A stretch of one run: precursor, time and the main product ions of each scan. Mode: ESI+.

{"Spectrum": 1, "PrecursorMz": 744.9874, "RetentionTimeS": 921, "mz_values": [664.367, 459.128, 663.408, 665.359, 503.119, 742.673, 719.897, 661.272, 597.209, 666.303, 464.120, 263.053, 725.491, 558.365], "intensity_values": [100, 29, 27, 20, 18, 16, 14, 13, 11, 11, 9, 8, 8, 7]}

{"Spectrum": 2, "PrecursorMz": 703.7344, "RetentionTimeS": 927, "mz_values": [388.962, 569.321, 686.335, 418.967, 563.491, 685.412, 533.148, 570.213, 404.928, 419.219, 283.053, 686.748, 415.022, 605.272], "intensity_values": [100, 77, 77, 52, 42, 39, 37, 31, 28, 26, 23, 23, 23, 22]}

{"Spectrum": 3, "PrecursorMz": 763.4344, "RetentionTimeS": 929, "mz_values": [682.248, 530.166, 548.149, 681.220, 682.443, 529.158, 413.090, 683.294, 548.379, 547.168, 544.084, 413.935, 623.212, 414.151], "intensity_values": [100, 93, 63, 58, 38, 35, 31, 29, 22, 20, 14, 12, 10, 10]}

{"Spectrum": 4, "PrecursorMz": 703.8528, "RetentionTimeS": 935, "mz_values": [685.441, 672.428, 419.007, 671.305, 660.273, 515.053, 635.336, 350.022, 308.959, 315.052, 569.272, 622.178, 661.085, 655.709], "intensity_values": [100, 88, 86, 75, 62, 62, 47, 46, 45, 43, 42, 41, 41, 41]}

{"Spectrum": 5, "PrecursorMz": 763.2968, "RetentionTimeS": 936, "mz_values": [719.537, 621.268, 622.427, 682.301, 681.387, 761.509, 589.397, 743.460, 734.116, 530.251, 745.381, 711.366, 622.247, 587.340], "intensity_values": [100, 93, 82, 64, 61, 57, 51, 50, 48, 48, 47, 39, 36, 35]}

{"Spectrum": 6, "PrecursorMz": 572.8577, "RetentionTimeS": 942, "mz_values": [320.014, 274.026, 554.361, 321.038, 322.209, 275.020, 232.178, 228.241, 348.095, 236.928, 301.958, 555.308, 203.093, 458.293], "intensity_values": [100, 48, 14, 11, 7, 6, 6, 5, 5, 5, 4, 3, 3, 3]}

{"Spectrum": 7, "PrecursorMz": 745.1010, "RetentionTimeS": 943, "mz_values": [664.424, 665.268, 743.521, 608.267, 665.447, 663.501, 484.116, 725.327, 602.816, 607.349, 683.265, 463.009, 604.272, 582.116], "intensity_values": [100, 24, 18, 14, 13, 13, 10, 9, 9, 8, 8, 8, 7, 7]}

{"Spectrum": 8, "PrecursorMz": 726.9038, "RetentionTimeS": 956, "mz_values": [681.340, 682.334, 662.806, 573.375, 725.370, 658.366, 683.278, 680.209, 682.016, 561.151, 587.397, 380.022, 570.399, 292.866], "intensity_values": [100, 19, 13, 12, 11, 10, 10, 10, 9, 9, 9, 8, 8, 7]}

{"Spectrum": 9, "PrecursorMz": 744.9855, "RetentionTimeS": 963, "mz_values": [664.420, 665.437, 663.323, 603.678, 579.459, 661.395, 687.491, 511.084, 491.023, 561.085, 661.151, 610.120, 641.334, 686.303], "intensity_values": [100, 49, 40, 20, 19, 12, 12, 11, 11, 11, 11, 11, 11, 11]}

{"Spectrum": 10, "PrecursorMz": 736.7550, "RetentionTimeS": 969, "mz_values": [456.209, 538.425, 474.160, 574.421, 557.195, 539.408, 556.463, 654.345, 480.130, 457.139, 482.115, 544.417, 559.359, 678.366], "intensity_values": [100, 41, 38, 27, 25, 24, 21, 19, 14, 13, 12, 12, 11, 11]}

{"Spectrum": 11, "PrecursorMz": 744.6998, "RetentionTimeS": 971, "mz_values": [664.310, 603.396, 481.241, 663.526, 727.319, 697.211, 464.007, 463.176, 608.280, 663.309, 410.991, 661.375, 502.866, 544.243], "intensity_values": [100, 49, 48, 29, 27, 25, 25, 25, 22, 21, 19, 18, 18, 18]}

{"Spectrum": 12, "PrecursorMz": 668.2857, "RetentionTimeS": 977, "mz_values": [587.318, 586.418, 588.287, 589.198, 623.448, 666.494, 561.154, 622.220, 651.206, 182.980, 584.929, 411.024, 283.179, 419.084], "intensity_values": [100, 32, 30, 7, 7, 5, 5, 4, 4, 3, 3, 3, 3, 3]}

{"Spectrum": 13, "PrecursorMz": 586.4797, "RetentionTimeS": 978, "mz_values": [530.222, 474.085, 531.195, 475.345, 527.285, 568.328, 527.433, 569.296, 584.323, 473.772, 529.053, 209.990, 313.240, 540.179], "intensity_values": [100, 28, 16, 11, 5, 4, 4, 3, 3, 3, 3, 3, 2, 2]}

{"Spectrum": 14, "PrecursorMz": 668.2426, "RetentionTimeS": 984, "mz_values": [587.308, 357.897, 420.056, 623.316, 586.298, 527.180, 283.097, 647.996, 650.775, 314.866, 370.147, 650.603, 467.087, 455.244], "intensity_values": [100, 44, 43, 41, 33, 31, 26, 26, 22, 22, 22, 21, 21, 21]}

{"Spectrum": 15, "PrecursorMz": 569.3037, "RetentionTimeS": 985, "mz_values": [553.315, 551.121, 567.456, 310.147, 312.256, 311.198, 370.961, 348.959, 327.072, 284.094, 282.966, 551.356, 226.209, 549.332], "intensity_values": [100, 79, 75, 73, 73, 51, 49, 45, 44, 39, 38, 36, 36, 34]}

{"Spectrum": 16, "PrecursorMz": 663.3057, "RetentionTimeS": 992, "mz_values": [551.161, 607.185, 661.400, 549.146, 607.379, 608.269, 495.191, 552.189, 550.109, 523.522, 321.064, 661.566, 579.277, 237.032], "intensity_values": [100, 62, 50, 42, 39, 25, 21, 19, 18, 18, 17, 16, 15, 15]}

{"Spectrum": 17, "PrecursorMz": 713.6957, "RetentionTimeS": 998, "mz_values": [433.036, 434.003, 668.330, 667.284, 695.545, 699.397, 430.906, 645.269, 283.991, 471.241, 700.397, 390.991, 642.366, 527.209], "intensity_values": [100, 32, 19, 16, 15, 13, 11, 8, 8, 6, 6, 6, 5, 4]}

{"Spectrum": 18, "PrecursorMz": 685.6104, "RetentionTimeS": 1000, "mz_values": [640.358, 639.407, 605.244, 667.834, 463.085, 505.157, 361.959, 441.084, 666.389, 604.274, 643.355, 662.384, 669.430, 431.212], "intensity_values": [100, 56, 22, 22, 20, 18, 17, 17, 17, 15, 14, 14, 14, 14]}

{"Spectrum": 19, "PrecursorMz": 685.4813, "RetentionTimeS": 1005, "mz_values": [640.322, 196.020, 667.507, 641.148, 518.116, 666.619, 553.386, 605.243, 597.272, 668.554, 666.863, 585.247, 639.209, 603.248], "intensity_values": [100, 76, 60, 59, 51, 48, 47, 37, 37, 37, 34, 30, 30, 29]}

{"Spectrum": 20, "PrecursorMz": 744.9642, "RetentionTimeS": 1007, "mz_values": [664.336, 645.340, 463.117, 715.396, 665.378, 716.325, 603.495, 663.268, 639.372, 646.297, 698.436, 604.484, 638.334, 607.410], "intensity_values": [100, 56, 50, 39, 39, 37, 32, 31, 26, 24, 22, 18, 17, 15]}

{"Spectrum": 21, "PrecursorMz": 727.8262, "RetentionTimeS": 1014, "mz_values": [699.381, 700.394, 647.251, 708.516, 447.074, 681.349, 643.961, 599.470, 698.928, 319.030, 682.382, 376.928, 475.036, 681.128], "intensity_values": [100, 48, 45, 28, 27, 23, 22, 22, 21, 20, 18, 17, 15, 15]}

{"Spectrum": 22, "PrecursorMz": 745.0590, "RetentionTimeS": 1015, "mz_values": [463.139, 603.359, 664.351, 283.140, 697.611, 604.399, 663.463, 698.335, 602.305, 580.241, 661.346, 715.496, 727.499, 605.439], "intensity_values": [100, 93, 45, 36, 33, 32, 31, 30, 27, 27, 27, 26, 26, 25]}

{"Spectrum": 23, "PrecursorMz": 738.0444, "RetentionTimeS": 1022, "mz_values": [558.339, 559.438, 276.159, 576.263, 259.096, 560.437, 558.476, 576.521, 377.134, 561.470, 396.170, 300.079, 277.220, 577.395], "intensity_values": [100, 53, 48, 36, 29, 26, 22, 18, 16, 15, 15, 15, 14, 9]}

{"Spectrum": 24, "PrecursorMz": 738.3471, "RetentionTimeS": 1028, "mz_values": [558.419, 276.162, 576.404, 559.541, 277.168, 560.437, 259.077, 577.398, 300.078, 294.299, 736.381, 396.170, 480.194, 259.239], "intensity_values": [100, 50, 35, 26, 20, 18, 17, 14, 14, 11, 10, 9, 9, 8]}

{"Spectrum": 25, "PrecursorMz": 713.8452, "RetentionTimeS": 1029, "mz_values": [433.123, 434.098, 573.342, 695.513, 620.116, 696.465, 617.303, 440.991, 667.368, 630.178, 557.022, 695.267, 676.522, 366.991], "intensity_values": [100, 21, 20, 14, 11, 9, 7, 6, 6, 5, 5, 5, 5, 5]}

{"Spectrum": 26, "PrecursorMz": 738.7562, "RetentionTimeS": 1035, "mz_values": [558.415, 559.482, 576.365, 276.082, 560.500, 258.998, 599.428, 300.147, 277.006, 561.395, 577.297, 625.253, 396.117, 294.077], "intensity_values": [100, 39, 35, 32, 30, 18, 14, 11, 9, 7, 7, 6, 6, 5]}

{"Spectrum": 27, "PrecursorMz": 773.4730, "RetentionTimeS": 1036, "mz_values": [727.178, 515.210, 475.116, 730.647, 388.990, 646.023, 649.303, 508.209, 689.856, 754.242, 290.929, 545.148, 631.710, 621.615], "intensity_values": [100, 95, 77, 71, 66, 63, 54, 53, 51, 44, 44, 44, 40, 40]}

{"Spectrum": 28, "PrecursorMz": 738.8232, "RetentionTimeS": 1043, "mz_values": [558.394, 559.363, 276.123, 576.332, 396.118, 300.120, 559.539, 259.209, 259.031, 592.492, 721.674, 598.428, 677.553, 577.478], "intensity_values": [100, 61, 46, 44, 30, 26, 21, 20, 18, 17, 13, 12, 11, 11]}

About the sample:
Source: Fungi
Instrument: amaZon X
Preparation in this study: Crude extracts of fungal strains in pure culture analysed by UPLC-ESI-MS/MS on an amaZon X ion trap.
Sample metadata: method: UPLC-ESI-MS/MS, amaZon X; material: crude extract of pure fungal culture; setting: root endosphere isolate
Data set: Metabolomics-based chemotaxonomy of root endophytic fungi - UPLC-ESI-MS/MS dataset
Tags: Endophytes, Fungi
